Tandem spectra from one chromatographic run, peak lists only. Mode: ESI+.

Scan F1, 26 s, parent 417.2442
m/e,RA
60.056,12.55
70.065,62.26
72.081,6.96
84.044,9.85
84.081,20.87
86.097,20.67
110.072,15.50
112.087,15.54
115.087,6.46
116.070,9.11
129.101,10.97
130.087,8.11
140.081,8.34
148.060,5.10
157.108,10.96
158.093,10.17
173.129,5.49
175.119,14.88
182.209,5.36
199.107,4.99
215.139,7.97
241.130,12.27
287.134,9.30
288.204,9.48
304.161,12.01
334.008,5.44
399.192,5.99
417.248,100.00

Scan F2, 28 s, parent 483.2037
m/e,RA
51.967,3.00
70.066,7.26
72.091,3.87
75.907,3.26
81.034,3.49
82.903,3.40
84.081,10.07
90.009,4.76
110.071,7.17
129.102,7.12
136.076,10.03
373.963,3.97
393.757,4.05
426.815,4.57
483.205,100.00

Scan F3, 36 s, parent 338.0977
m/e,RA
70.065,15.08
72.081,8.96
84.045,10.67
84.081,25.78
86.097,17.83
94.071,3.64
102.056,4.10
110.071,9.41
120.044,31.69
120.081,20.73
120.089,5.21
129.102,9.34
130.086,6.71
133.998,28.88
136.062,4.12
136.076,8.06
138.910,3.84
178.142,3.81
201.087,5.83
227.089,4.88
247.106,5.84
288.061,5.14
320.087,12.20
320.163,5.86
338.095,100.00

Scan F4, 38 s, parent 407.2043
m/e,RA
63.887,5.00
70.065,15.12
72.081,5.47
84.081,14.07
86.097,15.41
129.102,14.93
136.076,7.66
170.809,5.92
181.098,7.24
252.127,6.14
407.203,100.00

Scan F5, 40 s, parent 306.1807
m/e,RA
62.000,1.84
70.065,4.85
72.081,10.73
76.058,2.18
84.081,7.84
86.097,8.75
120.080,2.97
129.103,4.27
130.050,2.83
130.065,3.95
159.092,13.15
164.073,2.19
261.085,2.14
282.707,2.17
288.168,3.32
289.119,4.11
306.178,100.00

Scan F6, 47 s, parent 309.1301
m/e,RA
70.066,5.92
72.081,4.21
84.044,7.48
84.081,11.82
86.097,13.39
129.102,6.76
136.076,5.26
147.115,5.36
200.810,5.07
309.131,100.00

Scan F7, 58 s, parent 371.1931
m/e,RA
70.045,5.00
70.065,11.12
72.081,5.58
86.097,12.09
129.828,4.97
157.134,5.67
187.108,15.71
230.116,5.35
295.944,6.16
347.994,5.63
371.193,100.00

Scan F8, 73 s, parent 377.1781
m/e,RA
51.061,5.76
59.005,6.38
70.065,6.05
84.044,5.90
84.081,16.71
86.097,7.55
129.102,13.62
134.930,7.63
155.823,6.57
159.823,6.27
160.060,7.69
180.117,6.26
221.161,7.32
247.243,6.79
266.257,6.98
377.178,100.00

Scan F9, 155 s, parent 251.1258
m/e,RA
70.065,3.97
73.065,4.32
74.979,4.03
81.070,12.65
84.081,8.72
84.960,4.21
87.044,8.42
93.070,7.79
95.086,14.43
105.070,10.80
107.086,8.71
109.065,9.80
109.102,6.60
120.081,4.92
133.101,14.03
136.076,8.68
145.102,6.20
156.019,4.35
173.133,8.22
189.125,4.51
193.123,11.32
195.139,6.99
205.160,9.14
209.117,6.14
233.154,12.24
251.125,100.00

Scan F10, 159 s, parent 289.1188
m/e,RA
70.065,17.66
72.081,10.49
84.081,17.54
86.097,23.51
90.977,22.92
120.081,14.22
121.084,6.45
123.043,8.36
129.103,10.69
151.040,12.73
166.087,6.34
197.832,6.26
229.097,13.42
230.106,14.92
243.114,6.76
246.113,8.85
271.111,9.96
289.120,100.00

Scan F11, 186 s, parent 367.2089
m/e,RA
55.055,3.90
70.065,8.08
73.909,4.60
84.081,10.05
86.096,9.86
120.081,4.73
123.044,5.01
124.076,9.19
126.091,4.72
180.101,5.29
346.172,5.08
365.133,6.41
367.210,100.00

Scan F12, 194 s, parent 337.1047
m/e,RA
56.925,4.49
84.081,7.40
86.097,8.12
120.081,5.79
124.076,8.63
176.983,5.04
319.191,7.98
337.105,100.00

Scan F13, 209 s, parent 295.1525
m/e,RA
67.055,6.60
69.070,7.05
81.070,6.01
93.070,10.78
95.085,10.24
97.065,6.56
97.101,6.26
107.085,6.93
108.081,7.53
124.076,9.03
136.076,8.16
147.117,7.58
151.111,7.26
168.102,17.66
169.105,20.50
170.107,8.06
235.132,8.88
253.156,7.52
259.132,7.36
277.216,11.66
295.151,100.00

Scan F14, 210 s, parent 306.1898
m/e,RA
55.055,4.54
76.981,5.12
126.091,11.07
127.113,5.67
166.087,6.27
180.102,89.60
181.105,100.00

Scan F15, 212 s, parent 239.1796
m/e,RA
76.019,5.58
84.081,8.34
105.070,6.04
123.965,5.73
124.900,6.23
157.102,14.03
169.101,7.49
183.117,20.52
197.133,15.73
239.180,100.00

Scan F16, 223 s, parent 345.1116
m/e,RA
50.072,3.07
98.877,3.79
107.086,4.80
180.102,25.54
210.044,8.54
220.028,5.05
238.039,100.00
240.054,31.69
256.050,52.29
258.065,11.82
345.111,21.51

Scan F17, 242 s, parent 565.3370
m/e,RA
124.076,22.34
138.092,3.11
180.102,100.00
303.170,33.91
440.252,13.85

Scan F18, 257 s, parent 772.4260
m/e,RA
102.015,3.29
124.076,7.62
180.102,100.00
303.170,32.42
343.163,3.20
345.181,13.34
357.181,48.41
358.189,11.99
473.807,3.32
482.267,21.28
766.714,3.14

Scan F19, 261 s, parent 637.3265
m/e,RA
180.102,26.00
224.066,11.98
335.136,14.22
345.145,100.00
347.134,4.07

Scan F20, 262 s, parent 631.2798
m/e,RA
180.102,10.60
222.046,4.89
240.055,8.33
329.118,17.30
341.125,6.10
347.128,100.00
359.130,9.31
365.140,25.15
508.210,9.91
583.459,7.28
631.271,8.26

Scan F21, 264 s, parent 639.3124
m/e,RA
91.864,3.50
180.102,5.22
210.050,3.96
211.058,5.64
212.066,24.90
224.066,100.00
313.153,17.53
315.168,10.38
335.134,73.49
337.150,25.20
347.134,26.22
349.151,4.57
512.235,3.25
619.315,7.34
639.311,8.56

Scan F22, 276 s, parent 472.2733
m/e,RA
158.885,5.08
238.253,5.70
395.225,12.94
413.237,65.92
431.248,100.00
449.259,56.64
467.270,49.54

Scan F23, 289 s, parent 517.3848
m/e,RA
59.942,4.38
269.821,5.75
345.800,6.16
487.374,14.20
517.385,100.00

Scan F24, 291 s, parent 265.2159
m/e,RA
55.055,28.30
67.055,78.86
69.034,13.76
69.070,27.51
79.054,39.14
81.034,29.47
81.070,90.53
83.049,12.12
83.086,28.96
87.044,33.62
91.054,26.37
93.070,43.14
95.050,10.15
95.086,98.10
97.065,10.19
97.101,11.15
105.070,18.82
107.086,35.55
109.101,34.86
113.060,27.22
119.085,12.17
121.101,26.37
131.085,9.86
133.101,13.07
135.117,13.46
149.133,10.01
247.206,12.95
265.218,100.00

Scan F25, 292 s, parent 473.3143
m/e,RA
80.948,100.00
137.046,39.06
437.264,12.37
450.262,3.86

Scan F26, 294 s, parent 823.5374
m/e,RA
78.114,4.29
143.833,4.79
351.676,4.60
357.278,6.54
413.238,24.16
431.246,47.85
449.258,100.00
467.268,19.08

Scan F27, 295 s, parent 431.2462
m/e,RA
109.101,3.31
119.838,2.83
139.999,3.21
159.117,3.36
174.990,3.81
176.984,3.53
220.773,4.66
277.787,3.38
357.278,7.10
375.164,12.19
395.227,11.97
413.183,5.56
413.236,93.70
429.190,3.42
431.245,100.00

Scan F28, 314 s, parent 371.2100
m/e,RA
56.965,6.30
98.975,12.43
115.007,6.35
116.986,8.73
133.017,6.45
134.997,4.44
267.163,100.00
269.179,11.63
285.174,14.34
307.195,3.71
325.205,15.86
343.216,8.34
371.211,45.87

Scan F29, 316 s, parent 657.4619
m/e,RA
98.976,7.48
116.986,3.10
133.017,3.30
267.163,69.04
269.180,9.44
285.173,10.70
307.195,3.39
325.205,12.42
343.216,10.24
371.210,100.00

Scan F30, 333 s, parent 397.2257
m/e,RA
56.965,4.23
98.975,12.85
115.006,3.35
116.986,7.76
133.017,3.60
134.996,3.16
293.179,100.00
295.194,6.93
311.189,6.74
333.211,3.20
349.206,3.04
351.220,22.31
369.232,8.92
397.227,22.42

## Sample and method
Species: Homo sapiens
MS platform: Q Exactive
Time: day 0 of diet
Treatment: Rox diet
Clinical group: rheumatoid arthritis
Material: feces
Data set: Pilot Data - Human Rheumatoid arthritis
Tags: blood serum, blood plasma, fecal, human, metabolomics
